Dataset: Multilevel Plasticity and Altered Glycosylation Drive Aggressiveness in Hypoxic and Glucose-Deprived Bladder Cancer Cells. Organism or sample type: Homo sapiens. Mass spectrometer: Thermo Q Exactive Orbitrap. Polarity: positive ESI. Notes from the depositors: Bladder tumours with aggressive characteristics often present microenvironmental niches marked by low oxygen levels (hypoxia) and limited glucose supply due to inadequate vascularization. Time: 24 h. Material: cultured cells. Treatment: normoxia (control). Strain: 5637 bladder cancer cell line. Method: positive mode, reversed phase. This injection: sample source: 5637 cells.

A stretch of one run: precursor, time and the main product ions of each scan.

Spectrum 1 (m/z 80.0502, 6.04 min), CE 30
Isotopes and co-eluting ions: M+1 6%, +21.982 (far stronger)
data = [(53.003, 1), (53.039, 2), (61.011, 5), (62.015, 1), (62.019, 1), (63.999, 18), (64.998, 1), (65.002, 2), (65.994, 1), (80.050, 100)]

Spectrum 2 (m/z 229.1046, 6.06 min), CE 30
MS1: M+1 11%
data = [(155.032, 51), (165.025, 68), (165.123, 40), (173.041, 67), (214.007, 44), (229.105, 100)]

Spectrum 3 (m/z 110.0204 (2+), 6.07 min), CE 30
data = [(65.993, 1), (71.941, 2), (72.938, 6), (74.998, 4), (77.501, 5), (77.999, 21), (86.007, 1), (86.506, 13), (86.984, 1), (87.005, 100), (87.506, 5), (89.507, 1), (96.010, 4), (98.513, 3), (112.967, 11), (113.964, 72), (114.966, 2), (131.974, 15)]

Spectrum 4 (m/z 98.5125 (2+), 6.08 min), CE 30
data = [(54.081, 1), (54.260, 1), (55.055, 2), (55.691, 1), (56.966, 40), (65.993, 3), (71.941, 3), (72.938, 21), (74.998, 7), (78.000, 19), (79.055, 11), (81.071, 27), (86.506, 14), (86.653, 2), (87.005, 82), (87.506, 7), (96.010, 2), (102.698, 2), (108.959, 4), (112.967, 12), (113.964, 100), (115.965, 2), (118.915, 2), (131.974, 22), (136.484, 2), (151.872, 2), (151.885, 2), (164.967, 2), (165.016, 2), (177.702, 2), (180.046, 2)]

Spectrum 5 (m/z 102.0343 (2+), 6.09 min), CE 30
data = [(56.966, 100), (58.066, 12), (58.506, 9), (59.050, 1), (60.987, 2), (61.008, 2), (66.161, 1), (67.511, 12), (70.013, 21), (72.082, 7), (74.061, 6), (74.097, 36), (76.516, 4), (78.998, 2), (79.019, 45), (88.024, 10), (121.617, 1), (136.469, 1), (164.970, 1), (165.019, 2), (165.110, 1), (175.448, 1)]

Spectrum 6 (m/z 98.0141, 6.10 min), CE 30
data = [(55.055, 1), (56.943, 2), (56.966, 49), (65.993, 1), (70.943, 2), (71.941, 8), (72.938, 25), (74.998, 15), (77.999, 28), (81.071, 2), (84.004, 1), (86.007, 5), (87.005, 100), (89.940, 1), (90.948, 3), (96.010, 5)]

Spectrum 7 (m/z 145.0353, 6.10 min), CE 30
data = [(60.987, 20), (62.930, 53), (69.079, 2), (71.050, 3), (73.951, 3), (78.998, 5), (81.015, 4), (83.065, 2), (84.960, 7), (97.008, 4), (103.956, 87), (104.009, 26), (113.965, 3), (121.966, 100), (122.020, 95)]

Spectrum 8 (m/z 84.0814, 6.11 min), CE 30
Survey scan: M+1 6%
data = [(60.499, 46), (61.305, 54), (63.653, 47), (66.224, 51), (71.953, 70), (72.029, 100), (79.118, 52), (84.082, 67)]

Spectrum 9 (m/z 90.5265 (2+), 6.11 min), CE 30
data = [(50.223, 2), (52.954, 2), (56.966, 100), (58.505, 10), (65.040, 2), (67.511, 17), (68.959, 2), (70.014, 3), (72.081, 14), (73.048, 18), (79.019, 13), (88.024, 3), (96.948, 2), (124.480, 2), (126.482, 2), (132.814, 2), (165.020, 4)]

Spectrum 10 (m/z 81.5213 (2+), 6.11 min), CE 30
data = [(53.040, 13), (53.166, 5), (56.966, 84), (57.972, 5), (63.007, 29), (63.295, 5), (65.994, 100), (66.265, 5), (66.692, 5), (67.511, 8), (69.091, 5), (70.270, 5), (71.030, 6), (73.622, 5), (78.843, 7), (79.055, 64), (111.419, 7), (120.493, 7)]

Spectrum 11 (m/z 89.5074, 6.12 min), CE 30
data = [(56.966, 3), (72.045, 100), (72.082, 3), (72.938, 2), (73.048, 4), (87.005, 3)]

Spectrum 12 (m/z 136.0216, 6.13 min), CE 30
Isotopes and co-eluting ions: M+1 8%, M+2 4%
data = [(109.011, 2), (136.022, 100)]

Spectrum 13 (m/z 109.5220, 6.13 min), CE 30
data = [(65.993, 1), (71.941, 2), (72.938, 5), (74.998, 4), (77.002, 1), (77.999, 23), (86.007, 3), (87.005, 100), (87.026, 1), (96.010, 3)]

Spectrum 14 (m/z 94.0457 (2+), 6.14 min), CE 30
data = [(50.517, 2), (58.999, 3), (59.522, 8), (62.025, 13), (62.525, 3), (68.527, 2), (71.030, 100), (71.530, 13), (72.029, 3), (80.035, 8), (80.536, 2), (82.015, 6), (82.538, 4), (100.025, 4)]

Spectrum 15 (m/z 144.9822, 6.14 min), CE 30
data = [(59.057, 2), (60.987, 17), (62.930, 46), (68.985, 2), (78.998, 3), (81.015, 3), (84.960, 62), (85.964, 3), (103.956, 72), (104.009, 23), (121.966, 73), (122.020, 100), (131.962, 4), (134.083, 3)]

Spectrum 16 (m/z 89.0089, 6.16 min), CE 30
data = [(72.045, 100)]

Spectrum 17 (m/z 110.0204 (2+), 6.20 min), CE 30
data = [(71.941, 2), (72.938, 6), (74.998, 3), (77.501, 4), (77.999, 22), (78.501, 1), (86.506, 15), (87.005, 100), (87.506, 6), (96.010, 4), (98.512, 3), (112.967, 13), (113.964, 79), (114.967, 2), (131.974, 15)]

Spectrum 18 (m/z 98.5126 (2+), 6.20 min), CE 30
data = [(55.055, 3), (56.080, 1), (56.943, 2), (56.966, 35), (58.657, 1), (62.248, 1), (65.993, 2), (70.644, 1), (71.050, 2), (71.941, 8), (72.938, 20), (74.998, 7), (77.501, 2), (77.999, 23), (79.055, 11), (81.071, 26), (86.506, 14), (87.005, 79), (91.313, 1), (96.010, 3), (98.513, 2), (103.854, 2), (108.959, 6), (112.967, 18), (113.964, 100), (114.965, 2), (131.974, 16), (164.978, 2), (164.999, 2), (165.026, 2), (165.082, 2)]

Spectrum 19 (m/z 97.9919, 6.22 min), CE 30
data = [(56.943, 2), (56.966, 45), (57.029, 1), (57.046, 1), (57.911, 1), (59.053, 1), (65.993, 6), (68.998, 1), (71.941, 8), (72.938, 20), (74.998, 12), (77.999, 21), (86.007, 3), (87.005, 100), (90.948, 2), (92.967, 1), (96.010, 2)]

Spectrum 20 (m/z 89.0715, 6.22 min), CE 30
data = [(72.045, 100), (89.072, 7)]

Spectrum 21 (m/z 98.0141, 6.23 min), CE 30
data = [(55.935, 1), (56.943, 4), (56.966, 50), (65.993, 4), (71.941, 8), (72.938, 23), (74.998, 15), (77.999, 18), (81.071, 2), (84.003, 1), (86.007, 4), (87.005, 100), (90.948, 2), (96.010, 6)]

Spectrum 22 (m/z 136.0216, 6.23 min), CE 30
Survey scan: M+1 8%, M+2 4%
data = [(109.011, 2), (136.022, 100)]

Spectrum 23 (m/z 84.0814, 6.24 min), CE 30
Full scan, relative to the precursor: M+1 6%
data = [(60.667, 48), (71.953, 87), (72.029, 100), (82.294, 48)]

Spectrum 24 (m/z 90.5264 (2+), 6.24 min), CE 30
data = [(56.966, 100), (58.505, 10), (65.039, 3), (67.511, 16), (70.014, 2), (72.082, 12), (73.049, 18), (76.516, 3), (79.019, 13), (83.106, 2), (83.159, 2), (107.763, 2), (109.639, 2), (122.349, 2), (135.551, 2), (142.057, 2), (165.027, 4), (165.076, 3)]

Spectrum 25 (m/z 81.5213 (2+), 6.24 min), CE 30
data = [(56.966, 60), (58.452, 4), (58.751, 5), (60.597, 4), (62.600, 5), (62.818, 4), (63.007, 38), (64.015, 5), (65.034, 5), (65.994, 100), (67.511, 6), (69.586, 4), (71.030, 9), (71.219, 5), (79.055, 47), (79.391, 5), (112.684, 6), (119.453, 6), (148.616, 5)]

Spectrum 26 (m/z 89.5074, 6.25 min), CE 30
data = [(56.966, 2), (72.045, 100), (72.081, 3), (73.049, 5)]

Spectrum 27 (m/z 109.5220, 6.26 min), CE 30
data = [(65.993, 1), (67.055, 1), (71.941, 2), (72.938, 5), (74.998, 4), (77.999, 24), (86.007, 4), (87.005, 100), (87.026, 1), (96.010, 4)]

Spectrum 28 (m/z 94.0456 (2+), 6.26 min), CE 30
data = [(50.517, 3), (53.040, 1), (58.999, 2), (59.522, 9), (62.025, 13), (62.525, 2), (68.527, 2), (71.030, 100), (71.530, 14), (72.029, 5), (80.035, 10), (80.536, 2), (82.014, 6), (82.538, 3), (100.025, 4)]

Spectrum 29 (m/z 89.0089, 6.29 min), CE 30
data = [(72.045, 100), (72.938, 1)]

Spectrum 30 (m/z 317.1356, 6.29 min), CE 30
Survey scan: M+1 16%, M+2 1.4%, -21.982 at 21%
data = [(77.929, 11), (84.961, 14), (164.973, 15), (165.026, 23), (317.134, 100)]

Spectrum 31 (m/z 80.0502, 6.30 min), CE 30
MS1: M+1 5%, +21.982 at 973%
data = [(53.003, 2), (53.039, 2), (61.012, 5), (62.015, 1), (62.019, 2), (63.007, 1), (63.999, 23), (64.998, 1), (65.002, 2), (65.994, 3), (80.050, 100)]

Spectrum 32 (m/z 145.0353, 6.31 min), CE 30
data = [(60.987, 13), (61.034, 2), (62.930, 55), (84.933, 2), (84.960, 16), (85.964, 3), (103.956, 81), (104.009, 19), (121.967, 100), (122.020, 89), (131.962, 4)]

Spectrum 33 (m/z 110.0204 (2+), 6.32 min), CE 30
data = [(65.993, 1), (71.941, 3), (72.938, 6), (74.998, 4), (77.501, 5), (77.999, 24), (78.501, 1), (86.506, 15), (87.005, 100), (87.506, 6), (96.010, 4), (98.513, 4), (112.967, 15), (113.964, 82), (114.966, 2), (131.974, 17)]

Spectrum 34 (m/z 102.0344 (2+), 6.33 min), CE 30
data = [(56.966, 100), (58.066, 9), (58.506, 10), (59.050, 1), (60.987, 3), (61.008, 4), (67.511, 11), (70.013, 18), (72.082, 4), (74.061, 5), (74.097, 26), (76.516, 4), (79.019, 40), (79.520, 2), (88.024, 8), (90.526, 1), (165.028, 2)]

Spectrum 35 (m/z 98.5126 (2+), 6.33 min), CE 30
data = [(54.739, 2), (55.055, 2), (56.943, 2), (56.966, 35), (71.050, 3), (71.941, 3), (72.938, 19), (73.629, 2), (74.998, 9), (76.598, 2), (77.999, 18), (78.447, 2), (79.019, 2), (79.055, 10), (81.071, 34), (86.506, 15), (87.005, 67), (90.949, 2), (94.640, 2), (108.959, 4), (112.967, 15), (113.964, 100), (115.417, 2), (128.040, 2), (131.975, 19), (141.023, 2), (146.944, 2), (152.793, 2), (163.756, 2), (165.027, 3), (171.649, 2), (185.687, 2)]

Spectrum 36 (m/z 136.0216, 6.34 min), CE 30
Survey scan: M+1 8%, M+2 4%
data = [(109.011, 2), (136.022, 100)]

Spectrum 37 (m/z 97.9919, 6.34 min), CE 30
data = [(56.943, 2), (56.966, 60), (57.071, 1), (65.993, 3), (68.994, 1), (71.930, 2), (71.941, 10), (71.965, 1), (72.938, 25), (74.998, 26), (75.104, 2), (77.999, 28), (86.007, 8), (87.005, 100), (94.869, 1), (96.010, 4)]

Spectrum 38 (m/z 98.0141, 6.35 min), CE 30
data = [(56.943, 2), (56.966, 52), (65.993, 2), (71.941, 8), (72.938, 24), (74.998, 16), (77.999, 19), (79.055, 1), (81.071, 2), (84.004, 1), (86.007, 4), (87.005, 100), (87.952, 1), (90.948, 4), (96.010, 4)]

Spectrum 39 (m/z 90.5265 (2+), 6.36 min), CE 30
data = [(52.010, 2), (53.171, 2), (56.667, 2), (56.943, 2), (56.966, 100), (58.506, 10), (58.869, 2), (65.039, 3), (67.139, 2), (67.511, 16), (69.989, 2), (70.013, 4), (72.082, 17), (73.048, 20), (74.040, 2), (74.535, 2), (76.516, 2), (79.019, 8), (117.378, 2), (127.142, 2), (137.265, 2), (149.864, 2), (165.026, 5)]

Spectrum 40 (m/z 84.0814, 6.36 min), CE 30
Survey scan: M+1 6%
data = [(56.966, 46), (57.780, 42), (72.029, 100)]
